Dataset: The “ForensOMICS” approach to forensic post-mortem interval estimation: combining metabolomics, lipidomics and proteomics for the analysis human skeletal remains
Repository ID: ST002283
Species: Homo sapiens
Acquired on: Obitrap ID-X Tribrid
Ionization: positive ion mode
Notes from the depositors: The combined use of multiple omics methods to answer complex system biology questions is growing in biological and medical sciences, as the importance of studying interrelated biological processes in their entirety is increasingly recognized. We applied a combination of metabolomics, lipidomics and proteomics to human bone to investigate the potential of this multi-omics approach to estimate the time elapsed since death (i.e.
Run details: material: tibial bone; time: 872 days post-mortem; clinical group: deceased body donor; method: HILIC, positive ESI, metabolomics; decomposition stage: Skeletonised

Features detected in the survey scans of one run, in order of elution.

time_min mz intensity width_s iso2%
0.08 173.4592 1.2e5 2 -
0.17 173.4576 1.5e5 3 -
0.19 173.4611 2.0e5 3 -
0.27 173.4586 1.5e5 3 -
0.32 173.4607 1.1e5 3 -
0.43 173.4579 1.0e5 2 -
0.49 173.4587 1.7e5 3 -
0.51 753.4699 1.2e5 4 -
0.51 625.7281 7.9e4 3 -
0.55 622.1034 1.3e5 3 -
0.55 643.9068 1.2e5 12 -
0.55 843.5812 8.5e4 2 -
0.55 710.4473 7.6e4 2 -
0.55 819.5090 7.5e4 2 -
0.55 636.4449 7.3e4 21 -
0.55 464.6331 6.9e4 3 -
0.55 622.3949 6.1e4 5 -
0.55 640.7386 6.0e4 2 -
0.60 173.4607 9.9e4 5 -
0.60 865.5953 6.3e4 7 -
0.79 173.4586 2.0e5 5 -
0.83 665.7951 7.0e4 5 -
0.86 173.4604 1.2e5 5 -
0.87 145.0968 2.4e5 22 -
0.87 836.0863 1.4e5 11 -
0.87 173.4584 1.2e5 6 -
0.87 709.9458 9.7e4 9 -
0.87 596.3769 7.8e4 9 -
0.87 778.5461 6.8e4 11 -
0.87 797.9978 5.6e4 3 -
0.95 173.4602 1.4e5 5 -
1.00 596.7115 8.4e4 10 -
1.00 612.4255 6.9e4 2 -
1.00 519.0416 5.7e4 3 -
1.02 821.5691 9.3e4 7 -
1.20 173.4599 1.3e5 2 -
1.20 453.7846 7.6e4 2 -
1.20 495.8133 6.5e4 5 -
1.22 553.0198 7.0e4 6 -
1.24 494.8113 5.2e5 2 -
1.24 471.7951 2.6e5 2 -
1.24 489.8059 8.7e4 2 -
1.24 492.8160 8.5e4 3 -
1.24 512.8213 7.9e4 5 -
1.24 521.7719 6.8e4 5 -
1.24 469.7991 6.0e4 6 -
1.26 173.4611 1.9e5 3 -
1.27 146.9800 1.9e5 24 -
1.27 636.4450 7.0e4 10 -
1.34 594.9455 7.7e4 3 -
1.34 453.7845 6.3e4 3 -
1.34 492.8159 5.8e4 6 -
1.43 173.4610 9.0e4 5 -
1.43 607.7626 5.4e4 5 -
1.44 145.0968 2.5e5 23 -
1.44 127.0580 6.8e4 26 -
1.45 173.4584 1.6e5 3 -
1.59 491.2915 9.2e4 5 -
1.59 981.2770 5.5e4 3 -
1.60 173.4612 2.6e5 3 -
1.61 906.2571 6.9e4 5 -
1.62 684.2016 5.2e5 5 47
1.62 736.5415 2.6e5 6 22
1.62 758.2204 2.1e5 5 57
1.62 644.4908 1.8e5 3 -
1.62 707.4935 7.7e4 5 -
1.62 149.2171 7.3e4 3 -
1.62 907.2575 6.7e4 5 -
1.63 750.4059 1.7e5 5 51
1.63 832.2391 1.3e5 5 64
1.63 631.4957 6.4e4 4 -
1.64 686.4378 4.1e5 6 -
1.64 149.2130 1.1e5 3 -
1.64 149.3245 9.8e4 3 -
1.64 701.4082 7.9e4 4 -
1.64 908.2568 7.8e4 5 -
1.64 750.5206 7.3e4 5 -
1.64 149.3285 6.5e4 3 -
1.64 628.1933 6.4e4 2 -
1.64 149.4362 5.4e4 3 -
1.65 666.4629 5.2e5 7 -
1.65 550.4671 8.0e4 2 -
1.65 721.4308 6.4e4 5 -
1.65 492.4256 6.4e4 2 -
1.65 170.1182 6.4e4 5 -
1.65 165.8660 6.2e4 4 -
1.65 868.6448 6.2e4 3 -
1.65 170.1227 6.2e4 5 -
1.65 839.6233 6.1e4 2 -
1.65 580.4767 6.1e4 2 -
1.66 934.6383 6.0e5 5 21
1.67 683.4886 5.9e5 7 -
1.67 706.4936 1.0e5 5 -
1.68 563.5020 6.2e5 3 -
1.68 756.6187 6.2e5 6 -
1.68 433.3886 6.0e5 5 -
1.68 800.6446 5.6e5 4 -
1.68 475.2969 5.3e5 3 -
1.68 647.4499 5.3e5 12 -
1.68 668.5664 5.2e5 5 -
1.68 533.4556 5.1e5 4 -
1.68 455.3721 5.0e5 9 -
1.68 624.5407 4.4e5 3 -
1.68 770.5975 4.3e5 5 -
1.68 726.5722 3.7e5 5 -
1.68 814.6234 3.7e5 5 -
1.68 522.4724 3.6e5 3 -
1.68 844.6714 3.5e5 4 -
1.68 403.2326 3.4e5 3 -
1.68 603.4968 3.4e5 5 -
1.68 535.4712 3.4e5 3 -
1.68 518.3686 3.2e5 3 -
1.68 581.5133 3.2e5 3 -
1.68 478.4464 2.7e5 2 -
1.68 726.6085 2.6e5 4 -
1.68 489.3131 2.6e5 3 -
1.68 698.5406 2.5e5 3 -
1.68 770.6353 2.3e5 3 -
1.68 587.4429 2.2e5 4 -
1.68 814.6610 1.9e5 4 -
1.68 663.3866 1.8e5 6 -
1.68 858.6875 1.6e5 4 -
1.68 680.4101 1.6e5 6 -
1.68 522.4357 1.4e5 3 -
1.68 607.3900 1.4e5 5 -
1.69 830.6553 3.5e5 5 -
1.69 352.3572 3.3e5 3 -
1.69 858.6493 2.6e5 3 -
1.69 669.5397 2.3e5 3 -
1.69 389.3628 1.9e5 3 -
1.69 564.5343 1.4e5 4 -
1.70 531.4403 4.3e5 6 -
1.70 638.5333 3.2e5 3 -
1.70 924.7467 2.7e5 3 -
1.70 922.7312 2.5e5 3 -
1.71 523.4351 6.4e5 6 -
1.71 676.4642 3.5e5 4 -
1.71 538.5186 2.7e5 4 -
1.71 654.5218 2.1e5 3 -
1.72 420.4046 5.9e5 5 -
1.72 226.1796 5.2e5 6 -
1.72 405.3575 5.1e5 5 -
1.72 675.6751 4.8e5 3 -
1.72 477.3935 2.9e5 6 -
1.72 211.1089 6.2e5 3 -
1.72 361.3310 5.2e5 5 -
1.72 419.3518 3.0e5 3 -
1.72 316.2559 2.9e5 4 -
1.72 323.2208 2.9e5 3 -
1.73 625.5488 6.4e5 5 -
1.73 714.5717 6.1e5 6 -
1.73 337.2003 6.0e5 3 -
1.73 399.2505 5.9e5 6 -
1.73 565.4446 5.1e5 10 -
1.73 652.5131 5.0e5 5 -
1.73 507.2711 4.8e5 6 -
1.73 463.3780 4.8e5 3 -
1.73 403.3567 4.8e5 5 -
1.73 615.5370 4.6e5 6 -
1.73 791.5584 4.3e5 4 -
1.73 621.4345 4.3e5 12 -
1.73 645.9660 4.0e5 6 -
1.73 467.3728 3.8e5 5 -
1.73 650.4982 3.6e5 9 -
1.73 347.3155 3.3e5 5 -
1.73 570.4188 3.3e5 10 -
1.73 397.3302 2.9e5 4 -
1.73 437.3623 2.8e5 5 -
1.73 163.1477 2.7e5 6 -
1.73 173.1320 2.3e5 6 -
1.74 422.3838 6.3e5 5 -
1.74 408.3682 6.3e5 4 -
1.74 453.3571 6.2e5 7 -
1.74 582.4708 6.2e5 6 -
1.74 586.4454 6.2e5 6 -
1.74 298.2731 6.0e5 8 -
1.74 307.2625 5.8e5 14 -
1.74 365.3050 5.6e5 4 -
1.74 319.2836 5.6e5 2 -
1.74 495.4039 5.5e5 8 -
1.74 352.3206 5.5e5 3 -
1.74 377.3050 5.3e5 6 -
1.74 271.2262 5.3e5 4 -
1.74 603.4235 5.3e5 10 -
1.74 390.3002 5.2e5 4 -
1.74 440.3369 5.0e5 10 -
1.74 554.4618 4.9e5 3 -
1.74 639.4648 4.9e5 9 -
1.74 644.4549 4.6e5 3 -
1.74 410.3627 4.6e5 3 -
1.74 649.4635 4.6e5 5 -
1.74 493.3881 4.5e5 7 -
1.74 282.2787 4.4e5 3 -
1.74 379.3209 4.4e5 6 -
1.74 333.1819 4.3e5 3 -
1.74 667.4738 4.3e5 6 -
1.74 513.4124 4.2e5 3 -
1.74 135.1165 4.2e5 9 -
1.74 209.1532 4.2e5 12 -
1.74 433.3307 4.2e5 11 -
